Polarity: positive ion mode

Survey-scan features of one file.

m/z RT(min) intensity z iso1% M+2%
742.461 13.79 1.3e1 - - -
435.248 13.80 1.8e1 - - -
182.962 13.82 3.4e1 - - -
137.966 13.82 1.9e1 - - -
117.961 13.83 1.6e1 - - -
540.454 13.83 1.2e1 - - -
443.341 13.83 1.2e1 - - -
113.015 13.84 3.6e1 - - -
795.531 13.84 1.3e1 - - -
517.375 13.85 1.6e1 - - -
429.312 13.86 2.8e1 - - -
418.239 13.86 1.7e1 - - -
223.989 13.87 3.0e1 - - -
158.961 13.87 2.2e1 - - -
424.366 13.87 2.0e1 - - -
141.987 13.88 4.2e1 - - -
241.884 13.88 2.6e1 - - -
165.992 13.88 1.7e1 - - -
443.331 13.89 1.6e1 - - -
144.983 13.89 1.5e1 - - -
245.886 13.90 2.0e1 - - -
156.989 13.90 1.4e1 - - -
143.960 13.91 6.9e1 - - -
341.259 13.91 1.2e1 - - -
140.998 13.92 5.2e1 - - -
101.070 13.92 1.7e1 - - -
178.990 13.92 1.3e1 - - -
114.017 13.92 1.2e1 - - -
154.966 13.94 1.3e1 - - -
186.978 13.94 4.1e1 - - -
311.255 13.94 2.5e1 - - -
256.918 13.94 1.2e1 - - -
111.520 13.95 5.8e1 - - -
158.965 13.98 1.6e1 - - -
100.009 13.99 1.8e1 - - -
141.974 14.00 5.9e1 - - -
143.964 14.00 5.8e1 - - -
284.905 14.00 1.9e1 - - -
128.954 14.00 1.1e1 - - -
137.965 14.01 1.3e1 - - -
617.406 14.01 1.2e1 - - -
223.992 14.02 2.5e1 - - -
550.382 14.03 2.2e1 - - -
352.319 14.04 2.0e1 - - -
417.235 14.05 3.2e1 - - -
158.960 14.05 1.4e1 - - -
435.255 14.05 2.0e1 - - -
223.986 14.06 3.0e1 - - -
101.508 14.06 1.2e1 - - -
140.995 14.08 4.5e1 - - -
182.964 14.08 4.3e1 - - -
165.991 14.08 2.2e1 - - -
380.335 14.08 1.2e1 - - -
408.370 14.10 1.2e1 - - -
355.280 14.10 4.5e1 - - -
243.887 14.10 4.4e1 - - -
186.982 14.10 3.1e1 - - -
263.240 14.11 6.6e1 - - -
337.276 14.11 6.5e1 - - -
117.965 14.11 1.3e1 - - -
245.881 14.12 2.2e1 - - -
145.956 14.13 3.0e1 - - -
110.018 14.14 3.1e1 - - -
138.974 14.14 1.4e1 - - -
112.517 14.15 3.3e1 - - -
144.982 14.15 1.6e1 - - -
156.991 14.15 1.6e1 - - -
243.883 14.16 4.3e1 - - -
182.967 14.16 3.3e1 - - -
142.990 14.16 2.4e1 - - -
241.885 14.16 2.2e1 - - -
101.070 14.16 2.2e1 - - -
186.977 14.17 2.8e1 - - -
702.524 14.17 2.0e1 - - -
496.413 14.17 1.2e1 - - -
578.553 14.17 1.2e1 - - -
140.996 14.18 3.4e1 - - -
570.470 14.18 1.6e1 - - -
115.964 14.19 3.6e1 - - -
235.169 14.19 1.8e1 - - -
270.096 14.20 6.0e1 2 22 -
616.415 14.20 1.6e1 - - -
101.067 14.21 2.0e1 - - -
182.190 14.21 1.2e1 - - -
223.989 14.22 3.0e1 - - -
609.360 14.22 1.5e1 - - -
736.872 14.23 1.3e1 - - -
542.175 14.23 1.2e1 - - -
383.192 14.24 3.8e1 - - -
738.922 14.24 3.5e1 - - -
534.413 14.24 2.5e1 - - -
868.300 14.24 2.3e1 - - -
537.182 14.24 2.2e1 - - -
806.390 14.25 5.8e1 - - -
738.411 14.25 4.5e1 - - -
386.186 14.25 3.0e1 - - -
425.288 14.25 2.8e1 - - -
869.305 14.25 2.2e1 - - -
1444.910 14.25 1.5e1 - - -
726.892 14.25 1.1e1 - - -
385.691 14.26 6.4e1 - - -
811.523 14.26 5.5e1 1 59 -
815.394 14.26 5.1e1 - - -
667.383 14.26 5.0e1 1 43 -
513.393 14.26 2.9e1 - - -
867.311 14.26 2.7e1 - - -
1094.654 14.26 2.7e1 2 130 -
1095.641 14.26 2.6e1 - - -
650.399 14.26 2.4e1 - - -
506.253 14.26 1.7e1 - - -
749.419 14.27 6.0e1 - - -
653.272 14.27 1.9e1 - - -
313.264 14.27 1.6e1 - - -
101.508 14.27 1.2e1 - - -
1193.720 14.27 2.7e1 - - -
741.940 14.27 2.7e1 - - -
110.020 14.27 2.4e1 - - -
754.492 14.27 2.3e1 - - -
831.295 14.27 2.3e1 - - -
158.967 14.27 1.5e1 - - -
808.392 14.28 1.8e1 - - -
817.382 14.28 1.4e1 - - -
575.410 14.28 1.3e1 - - -
707.393 14.29 3.9e1 - - -
1193.743 14.29 3.9e1 - - -
627.338 14.30 3.8e1 - - -
738.420 14.30 2.8e1 - - -
720.436 14.30 2.0e1 1 50 -
261.226 14.30 1.9e1 - - -
488.339 14.30 1.9e1 - - -
144.981 14.30 1.6e1 - - -
1195.737 14.30 1.4e1 - - -
354.272 14.30 1.4e1 - - -
685.119 14.30 1.2e1 - - -
625.822 14.31 6.6e1 2 73 -
626.312 14.31 6.3e1 - - -
654.296 14.31 1.8e1 - - -
1252.660 14.31 1.7e1 - - -
101.012 14.31 1.5e1 - - -
352.321 14.32 4.5e1 - - -
335.157 14.32 3.5e1 - - -
113.966 14.32 1.4e1 - - -
833.285 14.32 1.4e1 - - -
615.403 14.32 6.9e1 - - -
263.239 14.32 6.9e1 - - -
355.280 14.32 4.0e1 - - -
1249.660 14.32 3.4e1 - - -
165.988 14.32 2.2e1 - - -
482.398 14.32 1.6e1 - - -
562.326 14.32 1.4e1 - - -
672.423 14.33 4.8e1 1 54 -
573.392 14.33 3.9e1 - - -
467.279 14.33 3.7e1 - - -
581.394 14.33 3.3e1 1 55 -
632.402 14.33 1.3e1 - - -
618.413 14.34 5.4e1 - - -
140.995 14.35 4.3e1 - - -
154.969 14.36 1.8e1 - - -
291.604 14.36 1.7e1 - - -
167.110 14.36 1.4e1 - - -
158.962 14.38 1.3e1 - - -
493.197 14.38 1.3e1 - - -
112.517 14.39 3.3e1 - - -
1019.430 14.39 1.4e1 - - -
947.539 14.41 2.6e1 - - -
443.331 14.41 1.7e1 - - -
685.120 14.42 2.6e1 - - -
399.306 14.42 1.3e1 - - -
507.252 14.43 2.6e1 - - -
331.279 14.43 1.4e1 - - -
318.566 14.43 1.2e1 - - -
639.125 14.43 4.1e1 1 45 -
245.884 14.43 1.7e1 - - -
291.608 14.44 3.0e1 - - -
948.532 14.44 2.5e1 - - -
115.966 14.45 2.6e1 - - -
947.514 14.46 5.2e1 - - -
641.109 14.46 2.6e1 - - -
620.594 14.46 1.5e1 - - -
1018.447 14.46 1.4e1 - - -
579.200 14.47 2.2e1 - - -
687.126 14.47 1.5e1 - - -
608.604 14.47 1.1e1 - - -
141.956 14.48 2.7e1 - - -
1077.376 14.48 1.5e1 - - -
542.182 14.49 4.3e1 - - -
539.683 14.49 3.2e1 - - -
1025.425 14.49 2.2e1 - - -
391.215 14.49 1.9e1 - - -
538.683 14.49 1.9e1 - - -
1503.698 14.49 1.7e1 - - -
809.265 14.49 1.7e1 - - -
337.270 14.49 1.5e1 - - -
443.335 14.49 1.5e1 - - -
715.198 14.49 1.3e1 - - -
1018.437 14.49 1.6e1 - - -
987.504 14.50 6.8e1 - - -
502.221 14.50 6.5e1 - - -
269.096 14.50 4.2e1 - - -
466.432 14.50 2.4e1 - - -
511.225 14.51 6.9e1 2 69 -
537.184 14.51 6.5e1 - - -
145.954 14.51 2.5e1 - - -
304.967 14.51 2.1e1 - - -
567.133 14.51 1.4e1 - - -
101.070 14.52 2.8e1 - - -
352.319 14.52 2.7e1 - - -
1121.396 14.52 1.4e1 - - -
528.323 14.53 2.8e1 - - -
367.184 14.53 2.3e1 - - -
100.013 14.53 2.1e1 - - -
780.320 14.53 1.9e1 - - -
578.192 14.54 4.7e1 - - -
968.542 14.54 3.0e1 - - -
989.525 14.54 2.5e1 - - -
1024.451 14.54 2.5e1 - - -
452.384 14.54 1.6e1 - - -
502.718 14.54 3.2e1 - - -
1020.447 14.54 2.4e1 - - -
540.680 14.54 2.4e1 - - -
493.212 14.54 2.3e1 - - -
594.583 14.54 1.2e1 - - -
144.983 14.55 1.3e1 - - -
507.259 14.56 4.7e1 - - -
543.192 14.56 4.4e1 - - -
291.609 14.56 3.7e1 - - -
243.884 14.56 3.7e1 - - -
186.980 14.56 2.9e1 - - -
537.188 14.57 6.2e1 1 49 -
503.231 14.57 2.6e1 - - -
580.209 14.57 2.4e1 - - -
484.281 14.57 2.4e1 - - -
969.563 14.57 1.8e1 - - -
1505.717 14.57 1.6e1 - - -
702.525 14.57 1.3e1 - - -
314.271 14.58 2.8e1 - - -
417.246 14.58 1.6e1 - - -
967.535 14.59 6.5e1 - - -
511.729 14.59 3.1e1 - - -
1025.470 14.59 1.9e1 - - -
433.230 14.60 2.9e1 - - -
513.214 14.60 2.0e1 - - -
711.204 14.60 1.4e1 - - -
686.108 14.60 1.4e1 - - -
639.117 14.60 3.9e1 - - -
114.017 14.60 1.1e1 - - -
143.961 14.62 6.5e1 - - -
502.224 14.62 2.8e1 - - -
337.276 14.62 1.3e1 - - -
290.613 14.63 5.4e1 - - -
140.998 14.63 4.5e1 - - -
223.989 14.63 3.0e1 - - -
687.116 14.63 2.3e1 - - -
540.675 14.63 1.8e1 - - -
542.190 14.64 4.3e1 - - -
580.201 14.64 2.1e1 - - -
528.314 14.64 1.9e1 - - -
144.984 14.64 1.5e1 - - -
101.508 14.64 1.1e1 - - -
102.127 14.65 1.1e1 - - -
619.105 14.65 1.2e1 - - -
257.271 14.66 5.6e1 - - -
987.499 14.66 2.7e1 - - -
536.182 14.66 2.2e1 - - -
643.122 14.66 2.0e1 - - -
484.267 14.66 1.6e1 - - -
592.590 14.66 1.2e1 - - -
304.976 14.67 3.2e1 - - -
512.724 14.67 1.9e1 - - -
522.496 14.67 1.1e1 - - -
616.417 14.68 1.4e1 - - -
302.974 14.69 6.0e1 - - -
682.355 14.69 5.5e1 - - -
182.965 14.69 3.5e1 - - -
683.348 14.69 2.2e1 - - -
570.473 14.69 1.8e1 - - -
654.327 14.70 6.2e1 - - -
485.285 14.70 6.0e1 - - -
468.276 14.70 2.2e1 - - -
113.964 14.71 2.2e1 - - -
520.479 14.71 1.3e1 - - -
529.384 14.71 5.6e1 - - -
578.197 14.71 2.1e1 - - -
480.448 14.71 2.0e1 - - -
524.523 14.71 1.7e1 - - -
599.409 14.71 1.4e1 - - -
469.290 14.71 1.3e1 - - -
731.436 14.72 5.0e1 - - -
144.980 14.72 1.6e1 - - -
494.472 14.72 1.5e1 - - -
564.555 14.73 1.5e1 - - -
726.473 14.74 3.0e1 - - -
618.591 14.75 1.3e1 - - -
337.282 14.76 2.1e1 - - -
578.557 14.76 1.8e1 - - -
100.011 14.76 1.7e1 - - -
182.186 14.76 1.3e1 - - -
534.483 14.76 1.1e1 - - -
145.954 14.76 2.6e1 - - -
1021.469 14.76 1.3e1 - - -
141.958 14.79 2.6e1 - - -
165.989 14.79 1.8e1 - - -
538.188 14.79 1.8e1 - - -
689.138 14.79 1.6e1 - - -
449.260 14.80 6.1e1 - - -
186.980 14.80 3.9e1 - - -
284.907 14.80 2.6e1 - - -
512.233 14.80 1.4e1 - - -
604.593 14.80 1.3e1 - - -
435.254 14.80 1.2e1 - - -
606.585 14.81 1.7e1 - - -
158.967 14.81 1.4e1 - - -
673.426 14.82 1.8e1 - - -
648.624 14.82 1.4e1 - - -
530.355 14.82 1.5e1 - - -
512.501 14.82 1.3e1 - - -
466.414 14.82 1.2e1 - - -
639.134 14.83 2.1e1 - - -
520.495 14.83 1.7e1 - - -
304.973 14.84 3.5e1 - - -
498.497 14.84 2.1e1 - - -
454.408 14.84 1.5e1 - - -
454.224 14.85 4.2e1 - - -
608.610 14.85 1.5e1 - - -
523.233 14.85 1.5e1 - - -
543.203 14.86 6.2e1 - - -
449.266 14.86 5.8e1 - - -
873.514 14.86 5.5e1 - - -
304.978 14.86 3.3e1 - - -
239.240 14.86 2.3e1 - - -
1025.485 14.86 2.2e1 - - -
453.776 14.86 1.9e1 - - -
508.488 14.87 2.4e1 - - -
580.570 14.87 2.1e1 - - -
337.273 14.87 1.3e1 - - -
141.986 14.87 4.0e1 - - -
508.277 14.87 3.7e1 - - -
291.616 14.87 2.9e1 - - -
315.281 14.87 1.8e1 - - -
536.509 14.87 1.5e1 - - -
284.917 14.88 2.7e1 - - -
506.468 14.88 2.4e1 - - -
604.575 14.88 1.5e1 - - -
580.202 14.89 3.1e1 - - -
552.549 14.89 2.9e1 - - -
468.293 14.89 2.3e1 - - -
142.991 14.90 3.0e1 - - -
524.501 14.90 2.6e1 - - -
641.122 14.90 1.9e1 - - -
562.527 14.90 1.7e1 - - -
501.369 14.90 1.4e1 - - -
265.254 14.91 2.7e1 - - -
540.200 14.91 2.3e1 - - -
521.490 14.91 1.8e1 - - -
648.648 14.91 1.4e1 - - -
470.484 14.92 1.3e1 - - -
114.018 14.92 1.2e1 - - -
650.663 14.93 1.2e1 - - -
558.507 14.93 1.2e1 - - -
115.965 14.94 3.9e1 - - -
606.581 14.94 1.9e1 - - -
513.233 14.94 1.3e1 - - -
970.553 14.95 1.7e1 - - -
542.200 14.96 4.5e1 - - -
165.989 14.96 3.2e1 - - -
682.156 14.96 2.7e1 - - -
582.221 14.96 2.7e1 - - -
687.127 14.96 2.5e1 - - -
146.982 14.96 1.9e1 - - -
537.185 14.96 1.5e1 - - -
516.329 14.96 1.2e1 - - -
241.884 14.97 2.9e1 - - -
117.962 14.97 1.8e1 - - -
621.123 14.97 1.5e1 - - -
570.465 14.97 1.3e1 - - -
284.917 14.98 3.2e1 - - -
540.199 14.98 2.8e1 - - -
524.518 14.98 2.4e1 - - -
480.436 14.98 2.4e1 - - -
564.543 14.98 2.1e1 - - -
506.260 14.98 1.3e1 - - -
580.208 14.98 4.5e1 - - -
969.555 14.98 2.8e1 - - -
300.982 14.99 2.3e1 - - -
684.141 14.99 1.6e1 - - -
609.604 14.99 1.2e1 - - -
292.617 14.99 1.2e1 - - -
543.195 15.00 5.9e1 - - -
186.979 15.00 4.8e1 - - -
538.198 15.00 2.5e1 - - -
101.007 15.01 2.3e1 - - -
646.605 15.01 1.8e1 - - -
498.485 15.01 1.5e1 - - -
713.197 15.01 1.3e1 - - -
643.106 15.01 1.2e1 - - -
548.514 15.02 2.8e1 - - -
550.528 15.02 2.7e1 - - -
530.449 15.02 1.1e1 - - -
263.240 15.03 4.5e1 - - -
554.557 15.03 2.6e1 - - -
